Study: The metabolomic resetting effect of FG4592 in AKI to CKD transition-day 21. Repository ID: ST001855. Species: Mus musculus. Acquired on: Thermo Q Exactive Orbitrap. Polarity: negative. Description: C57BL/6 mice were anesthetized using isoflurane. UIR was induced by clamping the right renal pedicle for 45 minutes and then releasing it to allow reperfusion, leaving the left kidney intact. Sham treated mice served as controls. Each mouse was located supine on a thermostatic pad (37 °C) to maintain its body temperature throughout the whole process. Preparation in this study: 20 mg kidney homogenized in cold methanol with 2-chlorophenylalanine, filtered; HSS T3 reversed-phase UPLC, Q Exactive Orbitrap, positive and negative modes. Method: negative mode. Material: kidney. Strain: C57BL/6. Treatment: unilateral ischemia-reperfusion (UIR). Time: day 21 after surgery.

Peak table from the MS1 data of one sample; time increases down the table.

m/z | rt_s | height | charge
154.061 | 155 | 3.1e4 | -
130.050 | 156 | 2.2e5 | -
145.049 | 156 | 1.1e5 | -
117.018 | 156 | 2.0e5 | -
118.050 | 157 | 2.5e5 | -
104.034 | 157 | 2.1e5 | -
286.003 | 157 | 4.4e4 | -
117.018 | 158 | 2.3e5 | -
137.023 | 159 | 2.5e5 | -
325.108 | 159 | 2.9e4 | -
192.033 | 159 | 2.5e4 | -
194.896 | 160 | 2.5e4 | -
218.963 | 160 | 3.2e4 | -
174.022 | 160 | 3.2e4 | -
137.023 | 161 | 2.5e5 | -
130.050 | 161 | 2.1e5 | -
96.968 | 161 | 1.5e5 | -
126.030 | 161 | 1.2e5 | -
130.982 | 161 | 8.2e4 | -
209.934 | 161 | 2.8e4 | -
116.070 | 161 | 4.4e5 | -
118.050 | 161 | 2.3e5 | 1
117.018 | 161 | 2.2e5 | -
104.034 | 161 | 2.1e5 | -
122.023 | 161 | 4.5e5 | -
87.007 | 161 | 4.3e5 | -
119.034 | 161 | 9.8e4 | -
387.115 | 161 | 2.4e4 | -
124.039 | 162 | 2.8e5 | -
147.029 | 162 | 1.5e5 | -
205.035 | 162 | 3.0e4 | -
249.008 | 163 | 3.2e4 | -
194.915 | 163 | 3.2e4 | -
346.056 | 163 | 3.0e4 | -
165.066 | 163 | 3.0e4 | -
216.853 | 163 | 2.4e4 | -
117.927 | 163 | 1.4e5 | -
118.050 | 164 | 2.3e5 | -
144.065 | 164 | 1.9e5 | -
90.026 | 164 | 1.1e5 | -
134.046 | 164 | 3.2e5 | -
142.050 | 164 | 2.9e5 | -
137.023 | 165 | 2.4e5 | -
119.034 | 165 | 1.1e5 | -
116.034 | 167 | 2.1e5 | -
117.018 | 168 | 2.1e5 | -
144.065 | 168 | 2.0e5 | -
112.984 | 168 | 4.4e5 | -
137.023 | 168 | 2.3e5 | -
118.050 | 168 | 2.2e5 | -
273.008 | 168 | 1.4e5 | 1
124.039 | 169 | 2.9e5 | -
242.078 | 170 | 5.5e4 | -
147.044 | 170 | 2.6e4 | -
118.050 | 170 | 2.2e5 | -
116.070 | 171 | 4.4e5 | -
147.029 | 171 | 1.5e5 | -
180.015 | 171 | 3.3e4 | -
137.023 | 171 | 2.6e5 | -
144.065 | 172 | 3.0e5 | -
87.007 | 172 | 4.1e5 | -
119.049 | 172 | 2.5e4 | -
152.045 | 172 | 2.4e4 | -
161.044 | 173 | 3.8e5 | -
158.977 | 173 | 3.6e5 | 1
134.046 | 173 | 3.5e5 | -
116.034 | 173 | 2.1e5 | -
129.018 | 173 | 1.9e5 | -
145.050 | 173 | 1.2e5 | 1
232.119 | 173 | 4.0e4 | -
392.066 | 173 | 3.5e4 | -
342.088 | 173 | 3.3e4 | -
294.048 | 173 | 2.9e4 | -
310.025 | 173 | 2.8e4 | -
194.914 | 173 | 2.7e4 | -
215.103 | 173 | 2.6e4 | -
176.011 | 173 | 2.5e4 | -
355.136 | 173 | 2.5e4 | -
220.065 | 173 | 2.4e4 | -
292.141 | 173 | 2.3e5 | 1
397.047 | 173 | 1.3e5 | 1
310.097 | 173 | 9.6e4 | -
374.019 | 173 | 2.4e4 | -
90.026 | 173 | 1.1e5 | -
279.992 | 173 | 4.6e4 | -
383.123 | 173 | 4.3e4 | -
249.981 | 173 | 4.0e4 | -
354.032 | 173 | 3.3e4 | -
274.094 | 174 | 1.6e5 | 1
202.108 | 174 | 8.0e4 | -
236.002 | 174 | 7.2e4 | -
248.054 | 174 | 5.9e4 | -
145.069 | 174 | 3.3e4 | -
145.086 | 175 | 2.5e4 | -
144.065 | 176 | 4.3e5 | -
118.050 | 176 | 2.2e5 | -
129.018 | 176 | 1.7e5 | -
124.039 | 176 | 2.8e5 | -
129.054 | 176 | 2.1e5 | -
117.927 | 176 | 1.4e5 | -
250.952 | 177 | 5.7e5 | -
251.951 | 177 | 5.2e4 | -
219.013 | 177 | 2.8e4 | -
280.984 | 177 | 2.6e4 | -
236.985 | 177 | 2.5e4 | -
158.977 | 178 | 3.2e5 | -
96.968 | 178 | 1.3e5 | -
265.007 | 178 | 3.0e4 | -
241.119 | 178 | 2.5e4 | -
136.033 | 178 | 3.4e5 | -
131.034 | 178 | 2.2e5 | -
152.022 | 178 | 1.6e5 | -
214.021 | 178 | 1.5e5 | -
303.060 | 178 | 1.3e5 | -
325.042 | 178 | 9.6e4 | -
234.987 | 178 | 4.9e4 | -
135.024 | 178 | 3.8e4 | -
248.957 | 178 | 2.6e4 | -
180.029 | 178 | 2.4e4 | -
116.070 | 179 | 4.4e5 | -
370.137 | 179 | 5.8e4 | -
146.081 | 179 | 2.7e4 | -
238.021 | 179 | 2.4e4 | -
116.034 | 179 | 2.1e5 | 1
318.029 | 179 | 8.2e4 | 1
281.099 | 179 | 5.8e4 | -
150.041 | 179 | 2.9e4 | -
187.002 | 179 | 2.8e4 | -
309.047 | 180 | 4.8e4 | -
254.080 | 180 | 3.3e4 | -
158.977 | 181 | 3.5e5 | -
275.024 | 181 | 5.3e4 | -
271.007 | 181 | 3.5e4 | -
92.024 | 181 | 3.1e4 | -
255.881 | 181 | 2.9e4 | -
136.027 | 181 | 2.5e5 | -
131.034 | 181 | 2.4e5 | -
115.919 | 181 | 2.0e5 | -
104.034 | 181 | 2.0e5 | -
127.014 | 181 | 1.5e5 | -
124.006 | 181 | 5.6e4 | -
235.957 | 181 | 5.2e4 | -
216.033 | 181 | 4.5e4 | -
232.962 | 181 | 4.1e4 | -
332.977 | 181 | 3.9e4 | -
132.922 | 181 | 3.5e4 | -
186.022 | 181 | 2.7e4 | -
309.026 | 181 | 2.6e4 | -
234.956 | 182 | 6.0e5 | -
171.007 | 182 | 1.9e5 | -
203.018 | 182 | 1.2e5 | -
293.052 | 182 | 9.7e4 | -
173.004 | 182 | 7.8e4 | -
239.016 | 182 | 6.2e4 | -
230.012 | 182 | 4.4e4 | -
148.951 | 182 | 4.1e4 | -
269.015 | 182 | 3.5e4 | -
181.036 | 182 | 3.3e4 | -
271.070 | 182 | 3.1e4 | -
116.919 | 182 | 2.8e4 | -
203.005 | 182 | 2.5e4 | -
202.017 | 182 | 5.4e4 | -
264.990 | 182 | 4.5e4 | -
220.008 | 182 | 3.7e4 | -
365.002 | 182 | 3.1e4 | -
192.989 | 182 | 5.2e4 | -
244.067 | 182 | 4.1e4 | -
150.041 | 182 | 2.9e4 | -
129.054 | 183 | 2.0e5 | -
260.045 | 183 | 2.4e4 | -
148.951 | 183 | 5.4e4 | -
316.999 | 183 | 3.3e4 | -
87.007 | 183 | 4.3e5 | -
116.034 | 183 | 2.2e5 | -
217.029 | 183 | 4.1e4 | -
187.108 | 183 | 2.5e4 | -
425.095 | 183 | 2.4e4 | -
158.977 | 184 | 3.4e5 | -
218.963 | 184 | 3.1e4 | -
158.977 | 185 | 3.6e5 | -
117.018 | 185 | 2.3e5 | -
126.030 | 185 | 1.1e5 | -
118.050 | 185 | 2.3e5 | -
116.034 | 185 | 2.0e5 | -
194.896 | 185 | 2.6e4 | -
150.041 | 187 | 2.4e4 | -
116.034 | 188 | 1.8e5 | -
100.003 | 188 | 2.9e4 | -
235.953 | 188 | 8.2e4 | -
188.092 | 188 | 4.8e4 | -
206.045 | 188 | 4.5e4 | -
158.977 | 188 | 3.7e5 | 1
124.039 | 188 | 3.0e5 | -
129.054 | 188 | 2.3e5 | -
144.065 | 188 | 2.0e5 | -
117.927 | 188 | 1.5e5 | 1
313.932 | 188 | 5.3e4 | -
159.978 | 188 | 5.3e4 | -
194.896 | 188 | 2.5e4 | -
82.953 | 189 | 6.8e4 | -
